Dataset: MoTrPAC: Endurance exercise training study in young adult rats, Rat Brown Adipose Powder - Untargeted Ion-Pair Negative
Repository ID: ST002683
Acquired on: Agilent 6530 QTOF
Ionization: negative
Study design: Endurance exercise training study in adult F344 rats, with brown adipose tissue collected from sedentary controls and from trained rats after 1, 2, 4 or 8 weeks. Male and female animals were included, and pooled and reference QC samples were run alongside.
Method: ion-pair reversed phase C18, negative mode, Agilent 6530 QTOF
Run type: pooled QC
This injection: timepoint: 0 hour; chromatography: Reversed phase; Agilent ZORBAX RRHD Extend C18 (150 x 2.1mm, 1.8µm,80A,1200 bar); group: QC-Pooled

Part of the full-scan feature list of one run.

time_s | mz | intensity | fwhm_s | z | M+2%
18 | 310.203 | 1.6e4 | 6 | 1 | -
40 | 980.018 | 5.0e5 | 4 | 1 | 4
40 | 982.992 | 7.9e4 | 4 | 1 | -
40 | 1037.931 | 4.6e4 | 4 | 1 | 10
40 | 955.972 | 3.5e4 | 4 | 1 | 37
40 | 966.000 | 1.8e4 | 3 | - | -
63 | 731.039 | 2.9e4 | 8 | - | -
63 | 748.018 | 1.4e4 | 8 | - | -
63 | 749.016 | 1.4e4 | 7 | - | -
63 | 568.037 | 1.3e4 | 7 | - | -
64 | 584.010 | 2.6e4 | 7 | - | -
64 | 381.024 | 2.3e4 | 4 | 1 | -
64 | 405.019 | 1.6e4 | 4 | - | -
64 | 854.956 | 1.5e4 | 4 | - | -
64 | 480.008 | 1.3e4 | 4 | - | -
64 | 980.061 | 1.3e4 | 4 | - | -
64 | 1018.968 | 1.3e4 | 4 | - | -
65 | 494.980 | 1.7e4 | 4 | - | -
66 | 680.989 | 1.8e5 | 7 | - | -
66 | 762.996 | 1.1e5 | 4 | 1 | 27
66 | 336.987 | 9.9e4 | 4 | - | -
66 | 958.959 | 8.6e4 | 4 | 1 | -
66 | 892.927 | 7.7e4 | 4 | - | -
66 | 682.988 | 4.2e4 | 7 | 1 | -
66 | 1138.947 | 3.7e4 | 4 | - | -
66 | 862.977 | 3.6e4 | 4 | 1 | 18
66 | 1024.990 | 3.5e4 | 4 | 1 | 36
66 | 420.993 | 3.3e4 | 4 | - | -
66 | 436.968 | 2.9e4 | 4 | - | -
66 | 1058.940 | 2.9e4 | 4 | 1 | 26
66 | 1074.916 | 2.7e4 | 6 | 1 | -
66 | 992.909 | 2.6e4 | 6 | - | -
66 | 861.980 | 2.4e4 | 4 | - | -
66 | 1042.966 | 2.4e4 | 4 | 1 | -
66 | 667.014 | 2.1e4 | 7 | - | -
66 | 1106.996 | 1.8e4 | 4 | 1 | 40
66 | 1041.969 | 1.8e4 | 4 | - | -
66 | 943.988 | 1.5e4 | 4 | - | -
66 | 1073.919 | 1.5e4 | 7 | - | -
66 | 1155.929 | 1.3e4 | 6 | - | -
66 | 1123.975 | 1.2e4 | 4 | - | -
67 | 59.016 | 5.9e4 | 12 | - | -
70 | 239.115 | 8.0e4 | 3 | 1 | -
72 | 220.119 | 9.7e4 | 3 | - | -
72 | 146.083 | 3.4e4 | 3 | - | -
72 | 980.016 | 2.2e4 | 7 | 1 | -
73 | 104.036 | 2.2e4 | 3 | - | -
73 | 179.056 | 1.9e4 | 5 | - | -
73 | 131.047 | 1.4e4 | 3 | - | -
74 | 410.128 | 1.3e5 | 3 | 1 | 10
74 | 145.062 | 9.1e4 | 4 | - | -
74 | 316.117 | 3.5e4 | 4 | 1 | -
74 | 402.165 | 2.1e4 | 3 | - | -
74 | 214.049 | 1.8e4 | 4 | - | -
74 | 242.080 | 1.8e4 | 4 | - | -
75 | 381.111 | 1.1e5 | 5 | 1 | 9
75 | 660.157 | 5.9e4 | 3 | 1 | 24
75 | 785.172 | 4.3e4 | 3 | - | -
75 | 910.186 | 3.9e4 | 3 | 1 | 36
75 | 1035.200 | 3.4e4 | 3 | - | -
75 | 1160.215 | 3.1e4 | 3 | - | -
75 | 1042.275 | 1.6e4 | 3 | - | -
75 | 1167.288 | 1.6e4 | 3 | - | -
75 | 535.142 | 1.3e4 | 3 | - | -
76 | 499.052 | 2.2e5 | 5 | 1 | 19
76 | 874.095 | 1.9e5 | 4 | 1 | 38
76 | 749.080 | 1.7e5 | 4 | 1 | 32
76 | 624.066 | 1.3e5 | 4 | 1 | 25
76 | 999.110 | 1.2e5 | 4 | 1 | 44
76 | 1124.124 | 1.1e5 | 4 | 1 | 47
76 | 631.138 | 6.8e4 | 4 | - | -
76 | 1131.195 | 5.7e4 | 4 | - | -
76 | 756.152 | 5.5e4 | 4 | - | -
76 | 881.166 | 5.0e4 | 4 | - | -
76 | 1006.180 | 4.7e4 | 4 | - | -
76 | 79.958 | 3.5e4 | 8 | - | -
76 | 1133.194 | 2.2e4 | 4 | 1 | -
76 | 964.135 | 1.9e4 | 4 | - | -
76 | 1008.179 | 1.7e4 | 4 | 1 | -
76 | 883.163 | 1.5e4 | 4 | - | -
76 | 839.122 | 1.4e4 | 4 | - | -
76 | 589.092 | 1.3e4 | 4 | - | -
76 | 1089.150 | 1.3e4 | 4 | - | -
76 | 758.149 | 1.2e4 | 4 | - | -
77 | 124.008 | 4.2e5 | 8 | 1 | 4
77 | 249.023 | 2.6e5 | 6 | 1 | 11
77 | 880.149 | 8.5e4 | 4 | - | -
77 | 755.135 | 6.9e4 | 3 | - | -
77 | 1005.164 | 5.6e4 | 4 | - | -
77 | 374.037 | 2.1e4 | 6 | 1 | 16
78 | 630.121 | 1.3e5 | 4 | - | -
78 | 505.106 | 1.2e5 | 4 | - | -
78 | 886.205 | 7.5e4 | 4 | 1 | -
78 | 761.191 | 3.6e4 | 3 | - | -
78 | 637.188 | 3.1e4 | 4 | - | -
78 | 1011.219 | 2.5e4 | 4 | - | -
78 | 364.092 | 2.1e4 | 6 | - | -
78 | 507.106 | 2.0e4 | 3 | - | -
78 | 762.204 | 1.9e4 | 4 | - | -
79 | 636.176 | 9.3e4 | 4 | - | -
79 | 511.162 | 7.2e4 | 4 | 1 | 12
79 | 892.260 | 3.9e4 | 3 | 1 | -
79 | 380.092 | 3.1e4 | 4 | - | -
79 | 898.315 | 2.5e4 | 3 | - | -
79 | 773.300 | 2.2e4 | 3 | - | -
79 | 767.245 | 2.1e4 | 3 | - | -
80 | 779.355 | 1.2e5 | 4 | 1 | 11
80 | 88.041 | 7.0e4 | 5 | 1 | -
80 | 367.107 | 3.9e4 | 4 | 1 | -
80 | 648.286 | 3.1e4 | 4 | 1 | -
80 | 386.147 | 2.7e4 | 4 | - | -
80 | 452.138 | 2.4e4 | 5 | - | -
80 | 517.216 | 2.2e4 | 4 | - | -
80 | 1172.564 | 2.1e4 | 4 | - | -
80 | 427.127 | 1.6e4 | 4 | 1 | -
80 | 387.165 | 1.3e4 | 5 | 1 | -
80 | 392.202 | 1.2e4 | 4 | - | -
81 | 130.063 | 6.2e4 | 5 | - | -
81 | 595.318 | 3.0e4 | 4 | - | -
81 | 851.402 | 2.9e4 | 3 | - | -
81 | 397.117 | 2.0e4 | 4 | - | -
81 | 464.248 | 1.2e4 | 4 | - | -
82 | 228.082 | 3.5e4 | 3 | - | -
82 | 125.019 | 2.7e4 | 4 | - | -
82 | 353.097 | 2.3e4 | 4 | - | -
83 | 457.170 | 2.1e4 | 4 | - | -
83 | 173.094 | 1.2e4 | 4 | - | -
84 | 255.111 | 2.0e4 | 5 | - | -
84 | 369.101 | 1.7e4 | 4 | - | -
85 | 242.080 | 1.6e4 | 5 | - | -
85 | 323.079 | 1.5e4 | 6 | 1 | -
86 | 140.012 | 4.4e4 | 6 | - | -
86 | 116.072 | 3.4e4 | 8 | 1 | -
86 | 78.960 | 1.5e4 | 18 | - | -
98 | 303.013 | 1.3e4 | 10 | 1 | -
103 | 111.020 | 1.7e4 | 7 | - | -
108 | 148.044 | 2.4e4 | 8 | 1 | 6
108 | 319.077 | 1.7e4 | 6 | 1 | -
108 | 375.135 | 1.4e4 | 7 | 1 | -
109 | 306.033 | 1.7e4 | 9 | 1 | -
109 | 230.047 | 1.6e4 | 9 | 1 | 7
109 | 226.084 | 1.3e4 | 10 | 1 | -
109 | 388.036 | 1.2e4 | 9 | 1 | 10
113 | 141.017 | 1.6e4 | 28 | 1 | -
115 | 463.013 | 1.3e4 | 17 | - | -
117 | 234.976 | 1.4e4 | 33 | - | -
121 | 217.004 | 2.9e4 | 22 | 1 | -
123 | 381.010 | 1.5e4 | 18 | - | -
123 | 299.007 | 1.2e4 | 22 | 1 | -
131 | 180.067 | 4.4e4 | 7 | 1 | -
131 | 383.125 | 1.5e4 | 7 | 1 | -
132 | 333.143 | 2.3e4 | 7 | 1 | -
133 | 283.164 | 2.4e4 | 6 | - | -
136 | 151.026 | 4.6e4 | 13 | - | -
140 | 288.077 | 1.9e4 | 23 | - | -
141 | 447.172 | 1.4e4 | 12 | - | -
142 | 530.199 | 1.3e4 | 9 | 1 | 44
143 | 512.227 | 2.1e4 | 9 | 1 | -
144 | 283.164 | 8.0e4 | 7 | 1 | -
144 | 243.063 | 7.7e4 | 11 | 1 | -
144 | 374.157 | 7.2e4 | 8 | 1 | 4
144 | 436.242 | 4.2e4 | 7 | 1 | -
144 | 130.088 | 4.2e4 | 8 | 1 | -
144 | 430.224 | 3.7e4 | 7 | 1 | -
144 | 359.150 | 2.8e4 | 10 | 1 | -
144 | 289.184 | 2.7e4 | 7 | 1 | -
144 | 583.300 | 2.5e4 | 7 | 1 | -
144 | 589.319 | 2.5e4 | 6 | 1 | -
144 | 365.169 | 2.4e4 | 9 | 1 | -
144 | 448.196 | 1.9e4 | 7 | 1 | 44
144 | 518.246 | 1.8e4 | 8 | 1 | -
144 | 130.945 | 1.7e4 | 17 | 1 | -
144 | 442.262 | 1.6e4 | 7 | - | -
144 | 601.272 | 1.6e4 | 6 | 1 | 47
144 | 380.177 | 1.4e4 | 8 | - | -
144 | 377.123 | 1.3e4 | 10 | 1 | 46
145 | 117.929 | 1.4e4 | 14 | - | -
146 | 212.091 | 1.9e4 | 20 | 1 | -
146 | 441.153 | 1.6e4 | 12 | 1 | -
146 | 396.139 | 1.5e4 | 11 | 1 | -
147 | 116.929 | 1.2e5 | 15 | - | -
147 | 370.080 | 1.5e4 | 25 | - | -
157 | 217.003 | 2.3e4 | 22 | 1 | -
157 | 234.976 | 1.4e4 | 30 | 1 | 38
161 | 299.006 | 1.3e4 | 19 | 1 | -
217 | 267.074 | 2.0e4 | 8 | 1 | -
221 | 980.017 | 5.4e5 | 4 | 1 | 4
221 | 1037.931 | 9.3e4 | 4 | 1 | 11
221 | 1051.946 | 3.0e4 | 4 | 1 | -
221 | 1079.940 | 1.8e4 | 4 | 1 | -
221 | 955.972 | 1.8e4 | 4 | - | -
224 | 315.081 | 3.3e4 | 10 | - | -
224 | 331.046 | 1.8e4 | 9 | 1 | -
225 | 183.971 | 2.0e4 | 6 | 1 | -
225 | 245.971 | 1.9e4 | 8 | 1 | 6
228 | 146.046 | 3.6e4 | 12 | 1 | -
231 | 267.074 | 1.3e4 | 7 | 1 | -
232 | 116.929 | 3.3e4 | 15 | - | -
240 | 217.003 | 1.8e4 | 24 | - | -
240 | 234.976 | 1.2e4 | 27 | - | -
253 | 158.939 | 1.2e4 | 25 | - | -
263 | 167.021 | 2.6e4 | 9 | 1 | -
263 | 266.947 | 1.2e4 | 6 | - | -
265 | 183.016 | 1.6e4 | 9 | - | -
276 | 217.003 | 1.5e4 | 62 | 1 | -
277 | 158.939 | 1.5e4 | 76 | 1 | -
281 | 322.061 | 1.2e4 | 9 | 1 | -
282 | 116.929 | 2.6e4 | 49 | 1 | -
282 | 164.072 | 1.7e4 | 7 | 1 | -
282 | 351.133 | 1.2e4 | 6 | 1 | -
295 | 234.976 | 1.3e4 | 65 | - | -
297 | 547.122 | 6.3e4 | 11 | 1 | 4
297 | 428.027 | 1.7e4 | 9 | 1 | -
298 | 487.100 | 5.1e4 | 10 | 1 | 5
298 | 605.036 | 1.8e4 | 11 | 1 | 11
310 | 425.081 | 3.4e4 | 7 | 1 | 11
317 | 445.054 | 8.7e4 | 8 | 1 | -
321 | 291.989 | 1.4e4 | 94 | 1 | -
322 | 333.060 | 4.2e4 | 5 | 1 | 3
326 | 135.030 | 1.3e4 | 6 | - | -
332 | 355.041 | 1.3e4 | 6 | 1 | -
333 | 273.038 | 1.3e5 | 6 | 1 | 2
333 | 547.083 | 7.9e4 | 4 | 1 | 5
333 | 372.964 | 3.2e4 | 6 | 1 | -
333 | 569.065 | 1.8e4 | 6 | 1 | -
333 | 843.111 | 1.5e4 | 4 | 1 | -
339 | 435.959 | 2.5e4 | 7 | 1 | 7
340 | 173.009 | 6.7e4 | 6 | 1 | -
340 | 142.999 | 3.0e4 | 6 | 1 | -
340 | 347.026 | 2.1e4 | 6 | 1 | -
341 | 440.106 | 8.7e4 | 5 | 1 | 5
341 | 129.020 | 1.7e4 | 6 | - | -
341 | 493.018 | 1.4e4 | 5 | 1 | -
342 | 134.048 | 1.0e5 | 6 | 1 | -
342 | 326.111 | 7.2e4 | 6 | 1 | 3
342 | 266.090 | 3.5e4 | 6 | 1 | -
342 | 511.028 | 3.3e4 | 5 | 1 | -
342 | 439.043 | 2.8e4 | 7 | 1 | 4
342 | 586.098 | 2.0e4 | 5 | 1 | -
342 | 533.186 | 1.7e4 | 4 | 1 | -
342 | 496.025 | 1.2e4 | 7 | 1 | 33
343 | 382.031 | 1.4e4 | 7 | 1 | 40
352 | 59.015 | 2.1e4 | 5 | - | -
353 | 310.203 | 1.9e4 | 5 | 1 | -
354 | 245.044 | 6.9e4 | 6 | 1 | 2
354 | 491.095 | 1.6e4 | 4 | - | -
355 | 465.970 | 1.2e4 | 3 | - | -
356 | 316.036 | 1.3e4 | 5 | 1 | 7
356 | 147.031 | 1.3e4 | 8 | - | -
356 | 209.031 | 1.2e4 | 9 | - | -
357 | 639.767 | 4.7e4 | 4 | - | -
357 | 298.025 | 4.2e4 | 6 | 1 | -
357 | 541.790 | 3.0e4 | 4 | 1 | -
357 | 191.021 | 3.0e4 | 6 | 1 | -
357 | 443.814 | 1.9e4 | 4 | 1 | -
357 | 888.632 | 1.4e4 | 4 | - | -
357 | 582.069 | 1.4e4 | 5 | 1 | -
358 | 194.948 | 1.1e5 | 5 | - | -
358 | 96.971 | 9.0e4 | 6 | - | -
358 | 176.937 | 5.3e4 | 4 | - | -
358 | 292.925 | 4.1e4 | 5 | - | -
358 | 78.960 | 3.2e4 | 6 | - | -
358 | 390.902 | 2.4e4 | 5 | - | -
358 | 624.802 | 1.5e4 | 8 | - | -
358 | 488.879 | 1.4e4 | 4 | - | -
359 | 412.883 | 1.9e4 | 8 | - | -
360 | 314.906 | 2.4e4 | 9 | - | -
360 | 526.825 | 1.9e4 | 9 | - | -
361 | 532.841 | 1.7e4 | 6 | - | -
361 | 744.760 | 1.4e4 | 7 | - | -
361 | 630.818 | 1.4e4 | 6 | - | -
362 | 136.892 | 6.5e4 | 16 | - | -
363 | 134.895 | 1.9e5 | 16 | - | -
363 | 135.895 | 2.3e4 | 16 | - | -
376 | 519.053 | 5.6e5 | 6 | 1 | 5
376 | 779.082 | 5.2e4 | 5 | 1 | 7
376 | 1061.093 | 5.0e4 | 6 | 1 | 10
376 | 96.970 | 1.6e4 | 6 | - | -
376 | 358.948 | 1.2e4 | 14 | - | -
377 | 259.023 | 1.4e5 | 7 | 1 | 3
377 | 801.064 | 6.9e4 | 6 | 1 | 8
377 | 541.035 | 4.3e4 | 7 | 1 | 5
377 | 356.999 | 1.9e4 | 9 | 1 | -
377 | 639.011 | 1.6e4 | 9 | 1 | 8
377 | 1083.075 | 1.5e4 | 7 | 1 | 11
377 | 823.046 | 1.2e4 | 6 | 1 | 8
380 | 1010.027 | 3.5e5 | 3 | 1 | 5
380 | 980.016 | 3.0e5 | 4 | 1 | -
380 | 955.972 | 2.4e5 | 4 | 1 | 34
380 | 1051.946 | 2.2e4 | 4 | 1 | 11
380 | 1037.930 | 1.4e4 | 3 | 1 | -
387 | 371.036 | 1.9e4 | 14 | - | -
387 | 307.035 | 1.6e4 | 10 | 1 | -
387 | 201.038 | 1.5e4 | 7 | 1 | -
388 | 89.025 | 2.1e4 | 14 | - | -
392 | 217.003 | 1.5e4 | 14 | 1 | -
394 | 289.033 | 1.9e4 | 7 | 1 | -
394 | 549.063 | 1.7e4 | 5 | 1 | -
395 | 519.052 | 9.3e4 | 5 | 1 | 5
395 | 525.073 | 3.2e4 | 5 | - | -
395 | 541.034 | 2.9e4 | 7 | 1 | 14
395 | 265.043 | 1.8e4 | 7 | - | -
395 | 341.025 | 1.3e4 | 14 | - | -
396 | 259.023 | 9.9e4 | 12 | 1 | -
396 | 96.970 | 2.6e4 | 9 | - | -
396 | 358.948 | 2.3e4 | 7 | 1 | -
396 | 378.981 | 1.4e4 | 10 | 1 | -
396 | 356.998 | 1.3e4 | 10 | 1 | -
397 | 485.094 | 2.0e4 | 6 | 1 | 24
397 | 361.072 | 1.3e4 | 7 | 1 | 33
398 | 203.083 | 4.5e4 | 7 | 1 | 22
398 | 285.086 | 1.3e4 | 7 | 1 | 22
399 | 116.929 | 2.0e4 | 13 | - | -
402 | 453.019 | 2.3e4 | 5 | 1 | 10
402 | 462.978 | 1.7e4 | 9 | 1 | -
402 | 386.985 | 1.3e4 | 9 | - | -
402 | 350.978 | 1.2e4 | 6 | - | -
403 | 431.037 | 9.6e4 | 7 | 1 | 5
403 | 625.032 | 2.9e4 | 6 | 1 | 7
403 | 270.932 | 1.8e4 | 12 | 1 | -
404 | 797.046 | 1.9e4 | 5 | 1 | 8
404 | 552.984 | 1.8e4 | 8 | 1 | 8
404 | 991.041 | 1.5e4 | 6 | 1 | -
405 | 343.021 | 1.1e6 | 6 | 1 | 3
405 | 171.007 | 5.4e5 | 6 | 1 | 2
405 | 537.016 | 1.6e5 | 6 | 1 | 5
405 | 365.003 | 1.0e5 | 8 | 1 | 3
405 | 709.030 | 8.7e4 | 6 | 1 | 7
405 | 78.960 | 7.7e4 | 6 | - | -
405 | 515.034 | 4.3e4 | 5 | 1 | 7
405 | 903.025 | 4.3e4 | 6 | 1 | 8
405 | 731.012 | 2.5e4 | 7 | 1 | 8
405 | 1091.004 | 2.2e4 | 6 | 1 | 19
405 | 897.008 | 2.2e4 | 6 | 1 | 11
405 | 472.063 | 2.1e4 | 6 | 1 | -
405 | 440.990 | 1.8e4 | 8 | 1 | -
405 | 724.997 | 1.5e4 | 6 | 1 | 13
405 | 1097.020 | 1.5e4 | 6 | 1 | 12
405 | 918.992 | 1.4e4 | 6 | 1 | 12
405 | 1069.021 | 1.3e4 | 4 | 1 | -
405 | 1075.038 | 1.3e4 | 6 | 1 | 13
405 | 570.954 | 1.2e4 | 6 | 1 | 36
407 | 558.999 | 1.7e4 | 9 | - | -
408 | 330.975 | 1.7e4 | 6 | - | -
408 | 485.016 | 1.3e4 | 5 | - | -
408 | 491.033 | 1.2e4 | 5 | - | -
409 | 297.036 | 5.8e4 | 5 | 1 | 4
409 | 103.041 | 2.6e4 | 5 | - | -
409 | 417.049 | 1.7e4 | 5 | - | -
410 | 229.070 | 1.8e4 | 4 | - | -
410 | 423.065 | 1.7e4 | 5 | - | -
410 | 367.055 | 1.2e4 | 5 | - | -
412 | 478.090 | 1.6e5 | 6 | 1 | 8
412 | 500.072 | 5.6e4 | 7 | 1 | 9
412 | 78.919 | 3.0e4 | 5 | - | -
412 | 448.070 | 2.0e4 | 5 | 1 | -
412 | 672.085 | 1.9e4 | 6 | - | -
412 | 516.040 | 1.2e4 | 8 | - | -
413 | 306.077 | 9.0e5 | 7 | 1 | 6
413 | 613.160 | 1.1e5 | 5 | 1 | 14
413 | 80.917 | 3.8e4 | 5 | - | -
413 | 807.155 | 3.4e4 | 6 | 1 | 18
413 | 607.132 | 3.1e4 | 6 | 1 | 9
413 | 272.089 | 2.6e4 | 7 | 1 | -
413 | 388.001 | 2.2e4 | 5 | - | -
413 | 829.136 | 1.6e4 | 6 | 1 | 20
413 | 566.105 | 1.4e4 | 7 | 1 | 10
414 | 635.142 | 1.9e5 | 5 | 1 | 13
414 | 328.058 | 9.6e4 | 8 | 1 | 6
414 | 406.002 | 4.3e4 | 7 | 1 | 15
414 | 651.108 | 2.9e4 | 6 | 1 | 19
414 | 657.123 | 2.5e4 | 6 | 1 | 14
414 | 386.003 | 2.3e4 | 4 | - | -
414 | 325.991 | 2.1e4 | 7 | 1 | 9
414 | 964.206 | 1.9e4 | 5 | 1 | 24
414 | 730.113 | 1.5e4 | 7 | 1 | 18
414 | 673.089 | 1.5e4 | 7 | 1 | 15
414 | 958.189 | 1.4e4 | 5 | 1 | 27
414 | 980.172 | 1.3e4 | 5 | 1 | 31
415 | 473.101 | 6.4e4 | 5 | 1 | 13
415 | 166.018 | 5.3e4 | 5 | 1 | 5
415 | 404.047 | 3.3e4 | 7 | 1 | -
415 | 426.033 | 2.1e4 | 7 | 1 | -
415 | 300.048 | 2.0e4 | 19 | - | -
415 | 495.083 | 1.4e4 | 4 | - | -
415 | 410.061 | 1.3e4 | 8 | 1 | -
415 | 350.040 | 1.2e4 | 7 | - | -
418 | 288.120 | 1.7e4 | 5 | 1 | -
420 | 61.989 | 1.2e4 | 16 | - | -
426 | 217.003 | 2.8e4 | 13 | - | -
426 | 116.929 | 1.7e4 | 14 | 1 | -
426 | 146.966 | 1.7e4 | 10 | - | -
426 | 141.017 | 1.3e4 | 12 | - | -
427 | 130.945 | 1.5e4 | 14 | 1 | -
427 | 299.006 | 1.5e4 | 13 | 1 | -
427 | 381.009 | 1.2e4 | 11 | 1 | -
430 | 761.080 | 2.2e4 | 10 | - | -
430 | 834.115 | 2.1e4 | 9 | 1 | -
431 | 762.028 | 2.1e4 | 10 | - | -
432 | 662.103 | 1.3e6 | 8 | 1 | 6
